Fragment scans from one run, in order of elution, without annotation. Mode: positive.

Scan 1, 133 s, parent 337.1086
113.9997=19
151.8552=14
276.2093=7
281.0197=21
313.1874=18
319.1470=18
335.1256=15
335.2203=14
337.1050=100

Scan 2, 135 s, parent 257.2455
97.0635=42
137.0807=33
149.1766=32
173.1484=37
187.1737=9
231.9410=51
239.1466=60
241.2689=14
257.2449=100

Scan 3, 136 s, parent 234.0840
90.9034=63
111.0251=57
120.9582=59
189.0600=100
192.9716=57

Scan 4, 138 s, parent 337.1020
105.0309=10
117.0762=39
139.1509=25
158.0664=17
158.9610=26
212.8864=26
218.8606=19
218.9489=32
225.1115=28
230.8816=3
243.1277=22
294.6953=25
294.7193=11
295.1876=18
315.9518=21
330.0227=8
335.1262=28
335.2535=27
337.1020=100

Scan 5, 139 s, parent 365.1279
138.8153=43
240.2777=8
276.1366=100
307.9438=65
308.8561=63
309.6892=10
313.2756=55
323.2349=72
324.1301=47
327.9864=92
339.9488=17
340.3600=28

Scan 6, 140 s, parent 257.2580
94.1194=5
103.0757=48
105.0675=35
113.9615=41
117.0912=100
125.0952=46
125.9805=25
130.9568=18
131.1436=33
133.0871=33
134.9406=40
135.1164=33
149.1256=24
154.1473=33
163.0724=44
164.9280=33
166.9817=37
167.8676=51
171.9720=30
187.1684=26
195.9135=41
206.0280=58
206.1280=32
214.0873=52
214.9852=32
219.0961=34
255.1143=37

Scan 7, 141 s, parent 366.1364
117.8743=11
282.8914=78
331.1805=78
333.9790=80
334.7251=69
347.0237=82
351.3748=100
356.8020=71
366.1386=100

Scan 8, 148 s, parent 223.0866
141.9304=48
143.9602=79
146.1150=63
153.1186=65
172.0452=73
175.0631=100
178.0090=88
180.9956=75
182.9932=98
205.2004=88
207.0979=62

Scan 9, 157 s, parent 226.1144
109.0979=61
166.9559=73
192.0023=57
193.1569=71
201.9798=80
202.0534=100
206.0050=86
208.0526=37
208.1675=67
209.1565=84
211.9086=10

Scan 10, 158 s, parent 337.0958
94.9747=80
141.9943=84
222.0519=75
223.1004=100
225.2248=10
230.0806=78
278.0449=22
301.1017=43

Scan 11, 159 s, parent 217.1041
93.9649=22
138.9700=20
171.0960=24
183.1115=22
186.9205=21
189.0135=27
200.1398=29
215.0463=27
217.1035=100

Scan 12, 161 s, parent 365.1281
105.0348=67
122.1366=71
181.0757=80
183.1062=96
254.8822=27
262.0753=43
272.1327=100
278.3503=92
281.3068=92
283.2664=73
320.0935=61
321.1234=29
324.0547=92
327.0965=75
329.8741=59
346.0047=55
353.7145=92
360.2048=41
363.1686=80

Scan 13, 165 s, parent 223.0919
95.9742=29
117.1103=16
120.9668=26
121.1091=17
147.1172=28
159.9684=12
163.1433=3
186.0804=23
189.0652=23
197.1185=29
203.0445=31
223.0922=100

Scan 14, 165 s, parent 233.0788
174.9679=43
175.9644=48
196.1026=15
211.9808=42
222.0575=58
231.1078=46
233.0766=100

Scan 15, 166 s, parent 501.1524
79.0083=44
120.9822=32
122.9120=13
139.0380=30
171.0647=39
226.0856=38
265.0737=31
277.0052=5
299.1463=27
333.0336=19
355.1681=21
357.1250=15
367.1656=30
369.1146=41
401.0630=33
403.2223=39
464.0913=15
501.1565=100

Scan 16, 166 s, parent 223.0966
109.0687=58
111.9813=69
119.9795=73
137.9091=45
142.9753=67
151.1030=72
163.0697=55
189.1310=66
207.1348=91
220.8197=39
221.0800=100

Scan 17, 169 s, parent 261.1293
82.0805=73
142.9991=62
150.9954=61
156.1428=68
165.1324=16
185.0476=91
209.1276=100
227.1613=43
231.0536=89
241.1420=12
244.8184=41
250.8783=9
253.0044=48
259.1096=59
259.2442=46

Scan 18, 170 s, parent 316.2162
105.0359=100
109.0625=49
138.9535=7
148.9310=66
149.0537=54
152.0784=50
191.0382=67
194.0568=55
195.0618=55
199.0964=32
209.0723=45
227.0953=42
239.2388=45
268.0601=57
274.1489=49
274.8315=19
281.0896=37
281.1263=39
283.1456=38
283.1757=35
296.2309=20
297.1428=10
299.1183=56
300.9218=39
301.2050=48
306.0952=51
314.0296=54
314.1777=52

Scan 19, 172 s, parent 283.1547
98.9827=7
109.1477=30
111.8761=33
131.0922=38
137.8635=4
137.9021=30
151.0737=33
163.1485=31
167.1359=21
192.0969=43
203.0702=9
222.0755=24
244.1929=29
244.9898=22
263.0944=14
264.1284=28
265.1386=27
265.2553=25
270.1628=31
281.0930=23
281.1464=26
281.1698=33
283.1534=100

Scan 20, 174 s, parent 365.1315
123.9669=10
167.0685=27
170.1186=21
177.0569=22
177.9611=9
186.0319=16
193.0851=20
209.0501=26
213.0780=29
221.0744=20
234.2719=16
237.9479=25
243.0841=12
251.0804=18
290.0905=16
290.8028=2
312.8601=25
321.1057=21
323.0525=12
323.2242=18
328.1811=20
346.2382=14
363.1657=13
363.2598=17
363.4344=12
365.1323=100

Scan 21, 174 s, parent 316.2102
85.0811=48
102.0903=52
105.0104=61
105.0329=69
110.9740=54
120.9584=42
121.0262=52
125.0218=47
126.0632=57
139.0711=67
149.0577=49
151.0373=59
169.9941=53
177.0702=61
184.0718=54
186.0809=46
191.0632=47
192.0825=62
194.0571=48
195.0732=54
197.0759=62
208.0700=54
209.0760=48
209.1135=46
211.0765=43
221.0863=62
227.0856=100
235.0982=54
263.0934=58
264.0971=48
269.0978=46
271.0898=46
273.9022=54
281.1061=86
288.1007=44
299.1124=59

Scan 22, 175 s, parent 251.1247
135.0818=24
149.0139=28
172.0451=9
186.9289=22
187.7871=3
195.0788=27
211.9900=20
220.9798=2
233.1158=21
249.1133=17
251.1245=100

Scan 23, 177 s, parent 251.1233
129.0483=14
138.1104=18
152.9191=13
154.9341=8
163.9913=2
188.9698=15
211.9725=11
212.7992=17
213.0083=21
219.0195=15
223.0972=17
229.0897=17
234.9334=9
237.0768=19
249.1066=17
251.1244=100

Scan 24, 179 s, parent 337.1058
77.0044=39
127.0797=39
184.0958=34
225.0843=8
257.1942=39
266.1800=29
277.1859=51
281.9914=32
283.1457=46
286.9934=43
288.7392=38
290.1512=36
294.0154=31
295.1905=31
301.0635=23
301.1084=27
301.8134=17
335.1743=33
335.2158=36
337.1069=100

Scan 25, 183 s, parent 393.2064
110.9475=11
133.0881=9
165.0506=12
167.1051=12
182.9661=11
205.0833=7
207.1349=11
210.1362=9
249.0658=12
251.1338=11
276.1464=5
293.0844=13
295.0914=11
304.0929=14
309.8886=11
311.1653=9
325.1483=9
325.6653=11
331.1549=7
341.0688=17
344.3037=7
346.2453=14
348.2518=11
355.1870=15
361.2178=7
362.1679=12
368.2115=5
370.1351=7
370.2002=12
372.1059=10
391.1025=11
391.1756=13
393.2106=100

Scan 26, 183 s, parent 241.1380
94.8913=24
97.0674=31
100.0367=20
109.1062=30
153.0939=21
154.1521=24
163.0723=25
179.1045=16
195.1369=22
201.0164=23
205.0833=27
205.1204=19
207.1356=34
211.1270=16
216.0369=22
221.0387=18
223.1317=12
224.1389=21
225.1524=21
239.0112=24
239.0870=26
239.1241=32
239.1558=24
239.1804=29
239.2266=16
241.1404=100

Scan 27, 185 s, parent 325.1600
128.0599=22
149.0599=10
175.0340=26
176.0519=23
181.0490=23
195.1458=20
200.9911=29
207.1408=24
209.0180=20
213.1070=29
223.1953=8
230.9479=14
235.0493=16
244.3051=28
253.0648=26
267.2634=35
283.9703=31
285.0144=25
285.2795=100
291.1626=16
303.2780=15
305.1039=30
307.1600=26
323.1349=22

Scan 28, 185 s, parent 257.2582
103.0756=66
103.9788=49
107.9348=23
111.0797=69
164.0728=31
181.0838=56
181.1615=76
189.0902=41
189.8710=57
199.0994=79
201.0645=47
213.9126=39
214.0698=100
220.0811=53
220.1431=51
223.0972=46
235.0676=69
235.0981=50
239.0605=21
240.0925=34
241.1422=87
255.1079=57

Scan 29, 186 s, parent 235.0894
119.0636=29
135.1071=14
186.1242=8
193.0878=46
193.9683=22
205.0977=40
233.0740=100
233.1004=46
235.0873=41

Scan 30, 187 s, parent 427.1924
113.0222=79
118.0342=9
124.9973=93
166.0623=27
171.0857=80
184.0715=82
209.0760=52
219.1638=45
222.0134=36
230.9903=79
233.2022=9
234.9913=48
240.9939=61
256.1836=23
256.2664=23
256.8976=32
265.1444=68
266.1607=59
267.1553=77
295.1463=59
298.1595=93
303.0804=89
314.0299=54
315.2267=79
316.1921=100
364.9194=66
381.2144=59
383.1754=73
386.7173=9
406.0212=61
409.1957=70
411.4009=54
425.1139=52
425.1597=84
425.2084=88
425.2692=50

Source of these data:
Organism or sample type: Homo sapiens
Instrument: maXis
Method: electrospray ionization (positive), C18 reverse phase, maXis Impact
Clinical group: healthy
Extract: ethanol-water (1:1)
Material: skin swab
Title: 3D molecular analysis of skin surface -man -Woman. MS/MS Data
